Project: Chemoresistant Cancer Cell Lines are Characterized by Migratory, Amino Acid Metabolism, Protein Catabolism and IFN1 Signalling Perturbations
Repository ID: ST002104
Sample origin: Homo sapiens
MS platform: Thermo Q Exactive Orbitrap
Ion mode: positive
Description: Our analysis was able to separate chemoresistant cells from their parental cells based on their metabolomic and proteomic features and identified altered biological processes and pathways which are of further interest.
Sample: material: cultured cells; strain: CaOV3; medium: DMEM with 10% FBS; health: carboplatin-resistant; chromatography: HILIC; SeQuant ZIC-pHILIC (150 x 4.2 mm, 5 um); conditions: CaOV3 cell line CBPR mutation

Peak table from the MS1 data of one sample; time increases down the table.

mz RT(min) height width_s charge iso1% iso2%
229.155 12.44 2.8e6 15 - - -
853.872 12.44 1.4e6 13 - - -
207.001 12.44 1.3e6 13 - - -
827.344 12.44 9.9e5 10 - - -
1083.840 12.44 9.8e5 9 - - -
977.872 12.44 9.1e5 6 - - -
327.999 12.45 3.0e6 14 - - -
811.802 12.45 1.3e6 16 - - -
1167.822 12.45 1.1e6 9 - - -
774.360 12.45 1.1e6 15 - - -
116.105 12.47 3.9e6 8 - - -
464.335 12.47 1.4e6 30 - - -
116.089 12.48 2.1e6 9 - - -
198.089 12.48 2.0e6 14 - - -
769.890 12.48 1.7e6 15 - - -
128.937 12.48 1.6e6 12 - - -
648.387 12.48 1.5e6 10 - - -
145.001 12.48 1.0e6 48 - - -
341.764 12.48 1.0e6 8 - - -
398.885 12.48 9.4e5 25 - - -
690.378 12.50 1.4e6 16 - - -
831.811 12.53 1.4e6 24 - - -
128.971 12.53 1.4e6 20 - - -
1010.767 12.54 1.3e6 15 - - -
417.775 12.54 9.0e5 12 - - -
601.847 12.56 1.3e6 10 - - -
120.102 12.56 1.2e6 32 - - -
990.755 12.56 1.2e6 23 - - -
853.792 12.56 1.2e6 14 - - -
173.092 12.56 8.7e5 11 - - -
233.124 12.57 2.7e6 14 - - -
128.961 12.57 1.8e6 18 - - -
915.793 12.57 1.6e6 12 - - -
1074.738 12.57 1.2e6 15 - - -
323.851 12.57 1.1e6 17 - - -
643.837 12.57 1.0e6 9 - - -
504.709 12.57 9.0e5 6 - - -
413.778 12.59 4.2e6 32 - - -
1052.757 12.59 3.9e6 15 - - -
362.743 12.59 2.5e6 8 - - -
685.828 12.59 1.6e6 12 - - -
144.994 12.59 1.4e6 58 - - -
502.711 12.59 1.0e6 18 - - -
95.061 12.59 8.9e5 8 - - -
276.915 12.59 8.9e5 17 - - -
758.819 12.60 2.4e6 13 - - -
769.811 12.60 1.5e6 14 - - -
370.013 12.60 1.3e6 16 - - -
144.970 12.60 1.3e6 10 - - -
123.965 12.60 1.1e6 21 - - -
115.050 12.60 1.1e6 9 - - -
1158.717 12.60 1.1e6 11 - - -
141.113 12.60 1.0e6 37 - - -
128.992 12.60 8.8e5 26 - - -
162.090 12.62 2.9e6 8 - - -
236.916 12.62 2.2e6 10 - - -
789.820 12.62 2.1e6 8 - - -
128.967 12.62 1.5e6 17 - - -
937.777 12.62 1.1e6 7 - - -
957.784 12.62 1.1e6 11 - - -
146.097 12.62 1.0e6 10 - - -
281.821 12.62 9.1e5 12 - - -
727.820 12.63 1.4e6 9 - - -
362.241 12.65 4.3e6 15 - - -
133.061 12.65 1.9e6 13 - - -
477.332 12.65 1.3e6 33 - - -
779.832 12.65 1.2e6 19 - - -
208.118 12.65 1.1e6 23 - - -
163.110 12.66 3.1e6 15 - - -
273.090 12.66 1.1e6 15 - - -
1031.781 12.66 9.4e5 11 - - -
155.043 12.68 2.1e6 11 - - -
162.131 12.69 3.5e6 11 - - -
146.134 12.69 1.2e6 9 - - -
738.884 12.71 2.1e6 13 - - -
277.148 12.71 1.8e6 13 - - -
574.095 12.71 1.3e6 10 - - -
147.115 12.71 1.2e6 16 - - -
738.957 12.71 1.1e6 8 - - -
148.122 12.71 1.1e6 20 - - -
256.059 12.71 9.5e5 20 - - -
162.094 12.72 3.3e6 13 - - -
162.135 12.72 3.0e6 13 - - -
570.924 12.72 2.3e6 12 - - -
822.867 12.72 2.1e6 12 - - -
403.033 12.72 2.0e6 12 - - -
570.997 12.72 1.0e6 9 - - -
146.102 12.72 9.6e5 7 - - -
486.940 12.74 3.8e6 14 - - -
162.086 12.74 3.5e6 8 - - -
359.069 12.74 3.0e6 10 - - -
654.905 12.74 2.9e6 12 - - -
156.077 12.74 1.8e6 39 - - -
402.118 12.74 1.1e6 8 - - -
184.094 12.74 1.0e6 16 - - -
182.050 12.74 9.2e5 14 - - -
343.145 12.74 8.7e5 7 - - -
169.047 12.75 4.9e6 9 - - -
424.939 12.75 3.9e6 15 - - -
716.904 12.75 3.9e6 12 - - -
337.087 12.75 3.1e6 8 - - -
129.055 12.75 2.0e6 9 - - -
487.015 12.75 1.5e6 11 - - -
668.014 12.75 1.4e6 9 - - -
232.056 12.75 1.3e6 8 - - -
464.932 12.75 1.3e6 8 - - -
981.885 12.75 9.4e5 15 - - -
968.858 12.75 9.3e5 12 - - -
161.092 12.75 9.2e5 23 - - -
393.169 12.75 8.9e5 7 - - -
395.215 12.77 3.3e6 30 - - -
800.885 12.77 3.1e6 12 - - -
381.050 12.77 2.7e6 11 - - -
147.065 12.77 2.1e6 9 - - -
128.963 12.77 2.0e6 31 - - -
654.979 12.77 1.5e6 10 - - -
416.067 12.77 1.4e6 9 - - -
884.868 12.77 1.3e6 14 - - -
438.049 12.77 1.1e6 6 - - -
632.924 12.79 4.6e6 12 1 24 -
394.085 12.79 3.2e6 9 - - -
166.059 12.79 2.3e6 11 - - -
508.923 12.79 2.1e6 14 - - -
275.011 12.79 1.9e6 11 - - -
584.031 12.79 1.4e6 10 - - -
182.059 12.79 1.2e6 9 - - -
128.969 12.79 1.1e6 8 - - -
646.960 12.79 9.7e5 14 - - -
119.049 12.80 4.4e6 14 - - -
499.976 12.80 4.1e6 15 - - -
182.098 12.80 2.1e6 14 - - -
500.050 12.80 1.9e6 10 - - -
459.956 12.80 1.9e6 14 - - -
236.073 12.80 1.6e6 14 - - -
906.850 12.80 1.4e6 13 - - -
393.984 12.80 1.4e6 18 - - -
147.044 12.82 4.0e6 14 - - -
146.081 12.82 3.1e6 14 - - -
667.938 12.82 2.4e6 15 - - -
478.067 12.82 1.7e6 10 - - -
530.905 12.82 1.7e6 12 - - -
751.992 12.82 1.2e6 10 - - -
107.049 12.82 8.9e5 14 - - -
192.108 12.83 2.0e6 13 - - -
429.101 12.83 1.2e6 10 - - -
696.537 12.83 1.2e6 17 - - -
244.079 12.83 9.2e5 14 - - -
178.086 12.83 8.7e5 24 - - -
175.108 12.85 5.4e6 23 - - -
477.993 12.85 4.1e6 15 - - -
813.922 12.85 3.0e6 16 - - -
271.014 12.85 1.6e6 14 - - -
723.383 12.85 1.2e6 16 - - -
1065.865 12.85 1.1e6 12 - - -
121.065 12.85 8.9e5 11 - - -
223.108 12.85 8.8e5 14 - - -
645.957 12.86 4.9e6 15 - - -
353.991 12.86 4.0e6 16 1 17 -
437.974 12.86 4.0e6 15 - - -
583.957 12.86 2.4e6 17 - - -
751.918 12.86 2.1e6 13 - - -
128.963 12.86 1.9e6 6 - - -
372.002 12.86 1.4e6 20 - - -
1003.865 12.86 1.3e6 19 - - -
605.939 12.86 1.2e6 12 - - -
1149.847 12.86 1.2e6 18 - - -
118.065 12.86 1.0e6 15 - - -
639.402 12.86 9.2e5 16 - - -
734.374 12.86 9.2e5 13 - - -
729.939 12.88 3.5e6 17 1 19 -
561.974 12.88 3.0e6 17 1 26 -
835.903 12.88 2.7e6 14 - - -
897.902 12.88 1.6e6 15 - - -
521.956 12.88 1.5e6 18 - - -
689.919 12.88 1.1e6 17 - - -
703.498 12.88 1.1e6 59 - - -
188.035 12.88 1.0e6 17 - - -
773.901 12.88 1.0e6 14 - - -
395.012 12.88 9.1e5 11 - - -
320.218 12.89 5.6e6 55 1 19 -
385.129 12.89 2.5e6 18 - - -
919.883 12.89 1.7e6 16 - - -
176.061 12.89 1.7e6 13 - - -
765.374 12.89 1.1e6 17 - - -
259.093 12.89 1.0e6 13 - - -
500.978 12.89 1.0e6 11 - - -
681.392 12.89 9.7e5 12 - - -
124.087 12.89 8.9e5 34 - - -
262.128 12.91 3.3e6 10 - - -
288.019 12.91 2.1e6 15 - - -
243.109 12.91 9.1e5 14 - - -
162.090 12.92 1.4e6 6 - - -
128.973 12.92 1.2e6 7 - - -
891.346 12.94 1.0e6 12 - - -
105.042 12.95 2.8e6 32 - - -
128.946 12.95 2.0e6 14 - - -
776.365 12.95 9.5e5 12 - - -
323.850 12.97 9.3e5 13 - - -
173.092 12.98 3.3e6 11 - - -
144.998 12.98 9.4e5 9 - - -
1138.741 13.00 9.6e5 9 - - -
298.096 13.00 8.8e5 14 - - -
144.994 13.01 1.5e6 16 - - -
156.102 13.03 1.5e6 15 - - -
144.970 13.03 1.4e6 29 - - -
308.218 13.04 2.0e6 71 - - -
132.965 13.06 1.7e6 44 - - -
144.961 13.06 9.7e5 17 - - -
370.013 13.07 1.4e6 52 - - -
748.832 13.07 9.6e5 22 - - -
128.994 13.07 9.5e5 19 - - -
349.117 13.09 4.3e6 24 1 16 -
129.066 13.10 9.3e5 15 - - -
130.966 13.12 3.3e6 42 - - -
144.973 13.12 1.1e6 21 - - -
269.040 13.12 9.8e5 17 - - -
621.856 13.13 2.7e6 47 - - -
128.935 13.13 1.5e6 6 - - -
790.322 13.13 1.1e6 33 - - -
664.350 13.13 9.7e5 29 - - -
148.097 13.15 1.9e6 26 - - -
590.857 13.15 1.4e6 25 - - -
948.778 13.15 1.3e6 27 - - -
128.915 13.15 1.0e6 32 - - -
1262.715 13.18 9.6e5 24 - - -
1137.241 13.19 8.7e5 23 - - -
88.979 13.21 1.1e6 21 - - -
759.822 13.21 1.0e6 17 - - -
864.800 13.22 9.8e5 10 - - -
259.092 13.24 4.8e6 14 1 14 -
1200.722 13.24 1.2e6 30 - - -
128.966 13.25 2.3e6 11 - - -
168.077 13.25 1.1e6 33 - - -
874.303 13.27 9.9e5 26 - - -
128.944 13.28 2.3e6 42 - - -
362.743 13.28 2.2e6 46 - - -
843.804 13.28 1.0e6 33 - - -
88.979 13.28 8.8e5 7 - - -
1105.742 13.30 2.1e6 22 - - -
559.856 13.30 9.3e5 27 - - -
86.537 13.30 9.2e5 20 - - -
907.778 13.30 8.8e5 14 - - -
916.295 13.31 1.3e6 22 - - -
128.992 13.31 1.1e6 40 - - -
675.340 13.31 1.1e6 28 2 65 -
128.938 13.33 1.7e6 14 - - -
373.734 13.33 1.0e6 13 - - -
194.103 13.34 2.3e6 35 - - -
149.027 13.34 1.0e6 14 - - -
780.807 13.34 1.0e6 8 - - -
250.010 13.34 9.5e5 14 - - -
188.035 13.36 3.6e6 16 - - -
696.818 13.36 1.1e6 11 - - -
706.340 13.36 8.7e5 32 - - -
105.042 13.37 3.5e6 23 - - -
128.973 13.37 1.5e6 15 - - -
210.017 13.37 1.3e6 13 - - -
1011.268 13.37 1.1e6 21 - - -
666.132 13.37 9.8e5 14 - - -
128.917 13.37 9.6e5 15 - - -
236.150 13.37 8.8e5 15 - - -
117.066 13.40 5.2e6 15 - - -
1116.745 13.40 1.3e6 25 - - -
88.978 13.40 8.9e5 8 - - -
1179.232 13.42 9.5e5 5 - - -
188.103 13.43 4.9e6 18 - - -
104.071 13.45 2.0e6 15 - - -
980.266 13.46 8.9e5 9 - - -
128.957 13.48 4.6e6 12 - - -
204.087 13.49 1.2e6 8 - - -
152.949 13.51 5.2e6 53 - - -
128.934 13.51 1.5e6 7 - - -
304.100 13.51 1.3e6 15 - - -
1042.875 13.51 1.1e6 18 - - -
236.073 13.51 9.3e5 13 - - -
244.079 13.52 2.6e6 17 - - -
180.087 13.52 2.0e6 17 - - -
874.911 13.52 1.2e6 17 - - -
879.851 13.52 1.1e6 19 - - -
706.946 13.54 2.5e6 16 - - -
309.017 13.54 2.1e6 16 - - -
812.910 13.54 1.7e6 14 - - -
728.928 13.54 1.7e6 13 - - -
790.929 13.54 1.7e6 17 - - -
644.946 13.54 1.4e6 22 - - -
848.851 13.54 1.2e6 21 - - -
753.878 13.54 1.2e6 18 - - -
764.870 13.54 1.1e6 17 - - -
932.834 13.54 8.8e5 18 - - -
105.042 13.56 3.5e6 8 - - -
980.874 13.56 1.7e6 14 - - -
282.118 13.56 1.5e6 12 - - -
795.869 13.56 1.1e6 15 - - -
274.091 13.56 9.8e5 20 - - -
1148.840 13.56 9.8e5 15 - - -
622.964 13.57 3.7e6 17 1 13 -
154.947 13.57 3.2e6 34 - - -
247.017 13.57 1.3e6 16 - - -
837.860 13.57 1.1e6 21 - - -
1126.856 13.57 9.6e5 20 - - -
1016.815 13.57 8.8e5 15 - - -
896.893 13.59 1.7e6 16 - - -
233.107 13.59 1.3e6 15 - - -
806.861 13.59 1.3e6 20 - - -
859.842 13.59 1.1e6 9 - - -
1100.800 13.59 9.1e5 14 - - -
560.964 13.60 2.1e6 18 - - -
948.773 13.60 1.4e6 13 - - -
1064.857 13.60 1.2e6 20 - - -
1058.807 13.62 1.1e6 15 - - -
198.996 13.62 1.1e6 15 - - -
890.842 13.63 1.2e6 22 - - -
974.824 13.63 1.1e6 16 - - -
225.035 13.63 9.6e5 20 - - -
128.970 13.65 2.2e6 15 - - -
717.331 13.65 1.1e6 21 - - -
542.069 13.65 8.8e5 12 - - -
864.789 13.68 1.3e6 15 - - -
310.113 13.69 2.8e6 13 - - -
460.042 13.69 1.5e6 13 - - -
348.070 13.69 1.3e6 11 - - -
189.087 13.69 1.2e6 15 - - -
1180.706 13.69 1.1e6 30 - - -
686.097 13.71 4.3e6 14 - - -
544.025 13.71 1.2e6 15 - - -
792.061 13.71 1.1e6 15 - - -
444.906 13.71 8.9e5 56 - - -
376.059 13.71 8.8e5 13 - - -
708.080 13.72 1.8e6 19 - - -
780.827 13.72 1.2e6 14 - - -
1209.732 13.72 1.1e6 21 - - -
586.033 13.72 8.9e5 13 - - -
354.077 13.74 5.0e6 13 1 13 -
123.055 13.74 2.7e6 19 - - -
332.562 13.74 2.4e6 12 - - -
438.060 13.74 1.8e6 12 - - -
1053.258 13.74 1.1e6 9 - - -
522.042 13.74 9.9e5 15 - - -
1137.244 13.74 9.8e5 8 - - -
690.006 13.75 1.2e6 14 - - -
687.101 13.75 1.2e6 14 - - -
280.060 13.77 1.4e6 7 - - -
314.903 13.77 1.4e6 44 - - -
773.988 13.77 9.9e5 15 - - -
282.097 13.78 2.9e6 14 - - -
258.073 13.78 2.3e6 13 - - -
125.000 13.78 2.1e6 13 - - -
258.155 13.78 1.2e6 18 - - -
258.002 13.78 1.0e6 15 - - -
88.979 13.78 1.0e6 7 - - -
750.406 13.78 9.5e5 10 - - -
258.088 13.80 4.2e6 11 - - -
537.196 13.80 1.2e6 10 - - -
430.020 13.80 1.2e6 14 - - -
86.096 13.80 1.1e6 5 - - -
677.416 13.80 1.0e6 13 - - -
638.003 13.80 9.8e5 10 - - -
700.004 13.81 2.0e6 14 - - -
128.992 13.81 1.1e6 17 - - -
466.888 13.81 9.9e5 63 - - -
448.058 13.81 8.9e5 10 - - -
221.018 13.83 3.2e6 15 - - -
104.107 13.83 2.2e6 15 - - -
386.056 13.83 1.7e6 13 - - -
532.040 13.83 1.4e6 14 - - -
206.055 13.83 1.4e6 21 - - -
832.314 13.83 1.3e6 45 - - -
696.853 13.83 1.3e6 13 - - -
324.056 13.83 1.1e6 7 - - -
492.021 13.83 1.1e6 7 - - -
318.130 13.83 9.2e5 15 - - -
284.107 13.83 9.1e5 15 - - -
198.974 13.84 2.6e6 15 - - -
342.066 13.84 1.7e6 15 - - -
845.379 13.84 1.5e6 11 - - -
616.021 13.84 1.2e6 14 - - -
803.389 13.84 1.0e6 10 - - -
721.985 13.84 1.0e6 12 - - -
973.931 13.84 9.3e5 7 - - -
889.950 13.84 9.2e5 9 - - -
470.039 13.86 1.8e6 13 - - -
227.050 13.86 1.6e6 17 - - -
408.038 13.86 1.4e6 12 - - -
554.022 13.86 1.1e6 15 - - -
128.944 13.87 2.5e6 5 - - -
666.425 13.87 1.0e6 10 - - -
783.984 13.87 9.1e5 13 - - -
938.278 13.89 1.0e6 43 - - -
708.415 13.89 9.5e5 13 - - -
128.916 13.90 1.3e6 57 - - -
88.979 13.90 1.2e6 10 - - -
86.537 13.90 9.6e5 42 - - -
1106.243 13.93 1.3e6 14 - - -
706.841 13.93 1.2e6 8 - - -
128.934 13.95 1.9e6 4 - - -
980.267 13.95 1.4e6 14 - - -
948.780 13.95 1.3e6 15 - - -
854.296 13.95 1.1e6 24 - - -
907.779 13.95 9.3e5 24 - - -
663.848 13.96 3.6e6 87 - - -
